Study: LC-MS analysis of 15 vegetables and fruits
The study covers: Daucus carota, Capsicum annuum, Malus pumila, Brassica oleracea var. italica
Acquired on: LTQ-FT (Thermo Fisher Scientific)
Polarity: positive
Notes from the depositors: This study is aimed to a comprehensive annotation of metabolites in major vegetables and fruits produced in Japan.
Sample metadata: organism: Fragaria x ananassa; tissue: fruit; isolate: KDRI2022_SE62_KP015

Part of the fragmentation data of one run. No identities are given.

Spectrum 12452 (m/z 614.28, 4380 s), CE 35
264.71 15
318.33 26
344.04 20
345.76 17
391.44 20
424.21 17
445.30 13
481.71 14
507.53 27
516.20 24
567.70 22
578.44 17
596.14 100
596.96 12

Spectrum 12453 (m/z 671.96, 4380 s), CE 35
250.99 49
306.31 51
308.18 46
341.11 50
361.70 39
397.42 33
412.31 41
419.18 100
498.68 35
536.22 35
612.27 36
653.45 95
655.33 49
671.66 35

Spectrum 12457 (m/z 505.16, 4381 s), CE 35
166.00 13
209.03 15
253.11 100
285.19 18
371.16 14
417.57 12
419.23 13
431.13 21
443.52 18
447.08 17
458.36 14
486.64 73
487.36 65
504.94 22

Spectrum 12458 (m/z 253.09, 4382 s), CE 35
129.13 7
129.99 16
150.90 40
151.95 68
153.01 100
155.04 8
187.24 7
198.13 6
199.03 9
225.71 8
227.14 25
237.22 28
240.11 32
241.03 8

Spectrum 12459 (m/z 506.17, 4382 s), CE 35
205.19 6
253.19 83
254.17 100
300.76 6
358.09 8
390.13 8
391.52 7
443.05 8
451.26 13
459.51 17
487.27 22
488.22 21
489.64 6
505.81 20

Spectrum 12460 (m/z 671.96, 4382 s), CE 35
224.92 52
323.18 46
419.13 68
439.27 72
449.19 80
463.43 52
496.34 100
500.07 82
527.43 49
593.35 51
617.15 51
636.09 51
653.51 80
655.08 55

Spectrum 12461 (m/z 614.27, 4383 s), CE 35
297.23 23
324.15 22
343.97 41
347.16 16
358.15 16
383.35 37
386.26 23
414.33 21
442.23 15
488.44 43
553.60 18
595.62 100
596.28 43
597.14 26

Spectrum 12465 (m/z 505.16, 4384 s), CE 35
253.13 90
254.16 100
255.26 8
310.17 5
319.26 4
358.38 5
379.65 7
387.41 9
401.37 6
407.44 5
419.22 6
432.16 4
446.09 6
487.49 14

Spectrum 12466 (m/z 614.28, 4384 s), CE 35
207.15 14
225.34 15
309.42 13
343.96 29
400.35 16
488.03 38
533.00 20
554.46 14
555.91 30
568.08 53
576.20 12
578.27 21
595.89 100
597.23 25

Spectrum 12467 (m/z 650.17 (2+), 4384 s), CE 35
398.03 6
524.12 100

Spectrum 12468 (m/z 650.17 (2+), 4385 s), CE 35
398.01 15
524.07 100
604.02 3

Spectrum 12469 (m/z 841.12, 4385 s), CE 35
482.80 23
521.53 31
588.15 29
589.07 71
615.33 20
682.25 26
692.08 69
709.34 22
710.26 22
749.62 35
756.45 52
778.32 22
795.61 44
822.48 100

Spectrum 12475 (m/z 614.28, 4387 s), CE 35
253.04 10
295.40 11
342.72 13
344.04 25
360.96 11
362.04 27
424.45 10
483.31 13
487.64 24
568.80 12
570.12 13
595.32 18
596.11 100
597.17 17

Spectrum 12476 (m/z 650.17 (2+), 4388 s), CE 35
352.01 3
398.10 19
524.02 100
604.12 2

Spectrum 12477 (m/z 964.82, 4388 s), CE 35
459.49 40
497.41 63
655.42 48
712.29 50
713.16 67
792.43 29
835.46 30
858.62 46
866.31 36
877.73 29
921.40 55
929.79 58
947.55 100
964.72 91

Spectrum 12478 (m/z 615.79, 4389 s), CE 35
337.26 18
345.08 39
362.93 40
364.20 42
365.03 17
409.19 18
468.02 16
489.80 25
499.77 16
569.31 21
570.33 15
587.39 17
597.16 100
598.11 32

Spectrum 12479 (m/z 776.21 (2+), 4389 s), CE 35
254.03 13
448.20 12
461.26 17
523.15 22
524.35 58
524.98 15
542.60 21
553.57 23
649.91 100
730.72 12
742.47 12
747.44 12
753.82 15
759.04 29

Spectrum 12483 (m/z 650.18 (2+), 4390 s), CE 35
398.11 8
524.12 100

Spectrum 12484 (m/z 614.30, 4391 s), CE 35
241.71 42
344.10 68
345.00 35
358.76 52
361.66 95
362.31 46
379.64 37
390.24 34
412.52 36
567.99 42
586.18 34
595.65 53
596.32 100
597.18 74

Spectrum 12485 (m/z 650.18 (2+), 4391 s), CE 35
398.02 19
524.08 100
604.05 2

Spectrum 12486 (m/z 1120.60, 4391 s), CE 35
422.13 36
695.45 28
868.16 28
878.18 87
929.08 64
970.31 15
989.90 100
1043.45 15
1060.17 33
1074.88 15
1086.78 22
1102.99 31

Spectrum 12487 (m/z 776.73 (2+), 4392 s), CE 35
253.17 19
473.35 13
506.16 13
506.94 100
524.06 84
525.03 97
606.54 13
650.08 49
730.52 13
732.32 19
758.09 53
758.88 92
860.84 33
912.53 28

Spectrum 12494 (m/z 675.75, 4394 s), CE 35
365.06 22
378.17 16
411.22 17
422.54 39
423.31 21
459.38 18
481.27 24
531.12 18
539.34 15
549.16 100
561.37 17
629.09 15
631.53 16
657.34 33

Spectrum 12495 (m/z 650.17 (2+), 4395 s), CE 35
398.04 9
524.06 100

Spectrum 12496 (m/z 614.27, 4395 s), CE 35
323.22 22
326.35 20
344.10 50
353.17 37
362.20 15
487.31 33
488.08 46
508.37 15
567.85 35
568.91 15
572.94 33
580.69 18
596.13 100
612.52 17

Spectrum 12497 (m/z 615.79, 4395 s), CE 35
253.11 32
295.44 34
309.32 17
328.29 24
349.06 28
363.01 23
367.21 23
480.39 19
485.28 20
558.60 22
570.87 17
586.61 22
597.33 100
598.05 46

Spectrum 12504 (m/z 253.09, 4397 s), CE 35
128.96 7
129.96 6
150.94 83
151.90 100
152.90 6
165.99 6
167.20 5
167.98 6
186.13 8
198.02 13
199.18 6
226.14 12
239.13 31
253.06 26

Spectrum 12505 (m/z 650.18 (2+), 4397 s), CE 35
398.03 10
524.07 100

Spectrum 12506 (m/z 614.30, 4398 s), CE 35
253.23 21
343.99 76
344.96 16
361.94 30
382.67 32
439.97 19
457.46 21
487.66 100
558.83 25
568.06 34
578.60 21
595.98 72
596.99 50
614.48 30

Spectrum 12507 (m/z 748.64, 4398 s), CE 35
253.02 55
385.35 32
431.89 25
496.00 100
502.47 27
621.70 100
622.70 51
626.82 42
632.51 28
635.30 40
641.51 47
730.21 51
730.98 32
748.97 29

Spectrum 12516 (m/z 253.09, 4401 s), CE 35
108.07 4
128.88 4
130.00 19
150.91 89
151.98 100
153.03 3
171.88 3
179.99 5
185.04 4
186.08 8
225.67 12
226.31 8
239.16 24
253.04 18

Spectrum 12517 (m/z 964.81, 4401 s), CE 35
297.43 31
441.94 13
456.83 38
459.28 55
624.46 36
648.58 14
668.84 16
698.56 30
713.44 29
802.09 21
901.94 15
918.75 100
933.35 17
940.98 72

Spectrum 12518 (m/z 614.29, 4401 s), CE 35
251.07 17
343.85 44
345.22 18
362.01 47
362.71 13
379.96 13
468.34 20
487.67 59
547.80 20
555.26 14
568.20 19
587.30 23
596.04 100
597.10 42

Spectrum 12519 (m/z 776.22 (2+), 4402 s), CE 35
461.08 18
507.02 100
524.03 81
524.95 82
568.79 24
585.14 19
650.51 37
715.11 27
730.00 18
730.93 27
738.41 18
752.88 19
758.94 95
766.74 37

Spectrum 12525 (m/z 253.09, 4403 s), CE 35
128.85 10
130.02 11
150.91 100
151.98 97
167.98 6
170.15 7
175.32 7
178.97 5
184.94 5
198.04 8
226.14 23
239.14 24
239.94 6
253.39 23

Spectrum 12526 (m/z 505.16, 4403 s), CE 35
184.20 10
253.12 100
254.99 14
269.17 12
283.07 11
319.26 18
361.20 10
373.29 11
403.37 9
421.42 9
429.25 14
475.34 14
487.46 71
488.39 9

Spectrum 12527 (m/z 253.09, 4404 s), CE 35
129.02 6
130.00 7
130.83 7
151.00 53
151.94 85
152.96 100
167.98 4
181.04 7
196.04 6
199.24 5
225.10 4
226.88 7
237.04 11
240.10 32

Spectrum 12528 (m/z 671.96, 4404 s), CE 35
253.12 35
292.33 37
313.31 21
363.31 26
383.37 28
409.13 45
419.15 100
421.33 26
523.22 33
544.94 25
545.95 92
597.35 33
611.38 23
653.25 28

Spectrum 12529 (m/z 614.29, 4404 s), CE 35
223.16 9
311.20 9
344.05 18
361.94 19
409.66 9
428.26 8
443.55 11
554.37 14
568.23 15
572.65 7
582.45 14
583.13 8
595.39 19
596.21 100

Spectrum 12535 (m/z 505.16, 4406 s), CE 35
253.19 100
313.15 11
334.94 11
339.31 11
345.24 11
347.18 12
371.16 25
374.98 13
417.03 18
419.53 12
431.42 17
447.12 27
487.32 47
488.86 13

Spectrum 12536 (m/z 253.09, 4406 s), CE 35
128.96 14
129.97 15
130.87 12
141.19 5
150.89 55
151.98 100
153.03 96
153.92 6
184.93 5
199.11 5
226.39 8
227.07 18
237.14 15
240.17 31

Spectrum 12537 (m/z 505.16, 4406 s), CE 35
193.05 6
253.05 100
254.12 84
255.07 8
283.20 7
291.25 8
418.54 15
459.38 6
470.00 7
471.19 11
474.10 8
480.59 6
487.36 17
488.21 20

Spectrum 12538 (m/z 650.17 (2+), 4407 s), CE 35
397.98 14
524.12 100

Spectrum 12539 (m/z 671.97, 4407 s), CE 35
334.30 49
379.20 29
418.97 57
436.58 34
438.86 63
461.27 27
464.63 41
468.31 27
480.86 48
483.18 36
537.43 60
545.08 100
611.32 59
653.17 94

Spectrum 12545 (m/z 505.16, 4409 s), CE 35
253.07 100
275.24 14
287.25 12
303.36 12
327.33 16
371.57 10
429.29 15
431.31 14
445.25 22
447.16 11
459.49 14
460.97 14
487.33 59
505.39 13

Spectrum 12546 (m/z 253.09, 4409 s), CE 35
129.05 7
129.96 28
150.93 50
151.91 100
152.93 95
154.07 8
167.07 5
199.16 8
226.15 8
227.10 6
237.22 12
238.95 25
240.06 57
241.28 6

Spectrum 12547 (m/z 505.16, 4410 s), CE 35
253.08 100
254.05 92
266.86 14
313.26 24
345.06 13
407.35 18
417.19 38
432.18 13
447.27 37
478.42 17
487.11 35
488.04 14
495.28 20
505.55 21

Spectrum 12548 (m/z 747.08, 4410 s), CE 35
384.26 33
395.34 43
423.30 24
494.05 24
557.18 30
574.61 52
584.57 45
620.90 27
631.36 25
643.45 25
661.70 23
687.43 49
728.34 100
729.62 52

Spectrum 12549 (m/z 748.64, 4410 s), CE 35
301.06 38
310.28 43
453.22 38
496.07 89
565.46 38
576.50 27
579.46 52
615.12 100
616.40 38
645.43 29
684.31 30
699.01 43
701.86 26
730.58 90

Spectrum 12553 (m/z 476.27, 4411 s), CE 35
335.25 100
458.25 4

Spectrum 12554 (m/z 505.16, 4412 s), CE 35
253.16 72
254.17 100
300.80 17
319.33 16
402.10 16
441.71 15
443.44 15
447.31 24
460.21 13
462.37 36
487.34 85
488.05 19
488.94 23
505.48 18

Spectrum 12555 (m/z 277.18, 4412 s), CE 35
235.13 100

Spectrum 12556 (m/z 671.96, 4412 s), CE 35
253.11 35
378.98 38
419.09 35
444.99 38
482.35 42
506.05 35
509.64 45
538.96 41
580.95 33
583.12 94
611.44 100
623.14 30
626.19 30
654.44 79

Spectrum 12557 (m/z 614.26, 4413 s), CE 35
309.27 51
337.93 39
361.24 48
395.13 82
488.42 51
524.20 36
525.63 45
555.33 92
578.41 33
582.34 44
595.63 100
596.46 33
597.39 79
604.60 55

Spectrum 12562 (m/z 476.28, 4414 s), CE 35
335.27 100
458.23 5

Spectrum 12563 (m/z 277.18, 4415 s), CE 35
235.13 100

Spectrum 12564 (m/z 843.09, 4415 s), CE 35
240.36 53
458.38 56
590.43 49
591.72 90
613.72 61
617.09 81
635.45 42
653.56 55
711.91 44
798.28 100
824.10 96
826.27 56
833.79 40
843.30 48

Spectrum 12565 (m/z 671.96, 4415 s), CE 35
295.34 48
351.17 79
365.15 38
383.19 45
395.37 62
419.28 91
451.46 66
467.42 79
481.35 37
493.50 37
545.34 34
555.29 64
610.45 37
654.41 100

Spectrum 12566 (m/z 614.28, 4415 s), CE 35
284.13 49
295.02 43
319.32 91
358.34 53
360.25 69
385.13 50
416.61 56
555.24 100
568.46 52
572.33 61
573.27 48
578.25 45
595.74 87
596.54 73

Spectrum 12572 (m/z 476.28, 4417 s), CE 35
335.25 100
458.17 5

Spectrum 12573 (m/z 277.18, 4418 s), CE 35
235.10 100

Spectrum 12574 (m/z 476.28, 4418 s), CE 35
335.43 28
336.38 100
459.33 8

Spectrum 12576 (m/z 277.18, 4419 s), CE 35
235.10 17
236.08 100

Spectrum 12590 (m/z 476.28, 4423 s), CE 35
335.25 21
336.34 100
459.27 6

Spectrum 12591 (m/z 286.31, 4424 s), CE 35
268.30 100
286.27 2

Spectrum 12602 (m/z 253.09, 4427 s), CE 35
129.06 11
130.01 9
150.88 100
151.93 86
168.01 6
180.14 5
195.11 5
206.03 7
217.98 9
225.56 10
226.20 14
236.05 9
239.06 29
253.09 32

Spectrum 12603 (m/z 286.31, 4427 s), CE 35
268.36 100
286.34 2

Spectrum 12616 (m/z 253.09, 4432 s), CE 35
129.20 7
130.01 8
150.98 100
151.97 84
152.96 11
180.05 5
182.73 4
186.04 11
194.11 6
206.08 11
218.16 10
225.84 27
236.10 18
238.90 22

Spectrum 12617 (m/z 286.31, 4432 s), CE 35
268.26 100
286.36 2

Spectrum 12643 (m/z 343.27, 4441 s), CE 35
307.18 3
325.24 100

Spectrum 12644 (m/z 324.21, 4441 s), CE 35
212.12 3
268.13 100

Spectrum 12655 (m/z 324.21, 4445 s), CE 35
211.99 4
268.11 100

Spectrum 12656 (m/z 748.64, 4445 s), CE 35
226.56 32
283.21 26
333.31 17
341.20 29
447.23 23
472.43 30
568.21 19
606.32 45
637.70 30
661.52 46
684.47 17
686.44 54
730.09 41
730.71 100

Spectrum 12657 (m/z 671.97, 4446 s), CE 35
236.73 30
287.28 38
310.94 45
317.11 27
357.89 38
425.39 65
497.34 51
510.06 26
593.30 31
623.02 39
625.58 60
636.11 31
639.41 30
654.58 100

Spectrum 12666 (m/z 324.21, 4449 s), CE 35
211.98 3
268.14 100

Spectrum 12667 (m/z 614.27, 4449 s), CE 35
309.39 51
323.14 38
369.01 54
371.38 51
397.29 37
415.44 49
427.29 86
461.72 100
489.42 36
495.65 41
568.11 38
570.15 37
583.00 39
596.34 82

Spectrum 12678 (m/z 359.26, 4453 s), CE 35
133.04 3
197.94 3
228.94 3
251.33 10
265.28 4
271.10 3
275.70 3
284.77 2
298.73 3
314.04 2
314.96 3
323.19 7
341.14 100
350.21 3

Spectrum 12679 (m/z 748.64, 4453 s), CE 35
239.77 18
293.39 17
574.20 18
576.48 17
586.15 23
640.57 26
660.64 22
667.63 29
689.41 23
690.51 25
697.77 20
706.73 43
720.57 37
730.04 100

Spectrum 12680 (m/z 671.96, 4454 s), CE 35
349.47 32
354.44 37
367.29 55
399.15 38
411.37 33
470.40 31
509.31 32
569.32 29
583.62 33
626.22 35
641.18 57
653.50 100
654.40 29
663.24 48

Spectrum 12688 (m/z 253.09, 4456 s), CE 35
128.99 11
129.96 10
150.86 100
151.97 76
152.95 7
180.12 9
198.16 10
206.06 20
208.09 9
218.00 15
226.18 26
236.03 44
239.04 16
253.13 30

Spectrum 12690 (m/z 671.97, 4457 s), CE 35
186.91 69
287.22 62
311.98 61
446.41 64
497.49 100
523.28 59
525.23 82
573.05 96
584.28 77
616.99 89
625.01 60
628.42 59
636.52 75
654.25 92

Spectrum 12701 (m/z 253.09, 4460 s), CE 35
128.95 12
129.90 10
150.95 100
151.99 79
153.06 6
176.04 6
198.09 10
205.91 19
207.98 9
218.15 8
226.11 9
236.12 16
239.07 22
253.03 36

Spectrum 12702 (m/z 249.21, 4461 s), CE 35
100.88 5
114.96 27
116.95 10
172.95 100
175.02 7
191.05 3
203.09 3
230.57 2
231.22 8

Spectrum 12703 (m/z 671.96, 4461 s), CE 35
279.20 48
280.97 46
313.18 49
341.06 47
349.48 81
383.13 50
407.41 84
509.50 50
510.52 100
565.39 48
593.93 67
617.93 55
623.27 68
653.39 71

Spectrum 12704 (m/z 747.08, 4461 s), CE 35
363.29 35
430.98 39
443.72 48
554.41 30
589.22 31
609.43 56
668.76 31
698.25 38
700.53 31
703.95 42
710.10 66
724.12 50
728.32 100
729.46 58

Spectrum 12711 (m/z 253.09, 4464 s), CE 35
129.96 10
150.94 100
151.93 96
153.01 9
168.14 9
176.06 9
206.03 12
208.04 9
218.17 10
225.47 7
226.14 22
236.01 36
239.16 26
253.23 55

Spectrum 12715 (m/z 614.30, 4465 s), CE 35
221.28 42
322.96 71
367.44 31
397.74 100
474.22 38
491.03 35
509.59 64
513.46 34
526.36 78
568.28 41
578.54 57
595.24 49
596.77 47
614.67 37

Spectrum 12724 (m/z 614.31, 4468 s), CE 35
280.34 30
296.13 20
322.27 28
422.89 21
441.33 21
498.72 17
506.09 23
529.34 22
539.28 29
565.15 23
576.70 47
578.15 100
596.13 56
596.74 61

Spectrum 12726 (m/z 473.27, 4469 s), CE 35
189.13 59
203.07 60
223.24 57
255.24 62
271.05 100
342.63 56
385.41 49
399.19 52
401.16 53
427.32 83
435.03 56
441.36 54
456.59 44
459.98 78

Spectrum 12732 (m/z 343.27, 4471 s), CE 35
307.27 3
325.26 100

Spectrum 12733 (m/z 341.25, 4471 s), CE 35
120.95 3
134.99 3
146.97 2
148.92 2
217.07 2
245.21 2
247.30 5
299.15 2
305.25 3
323.28 100
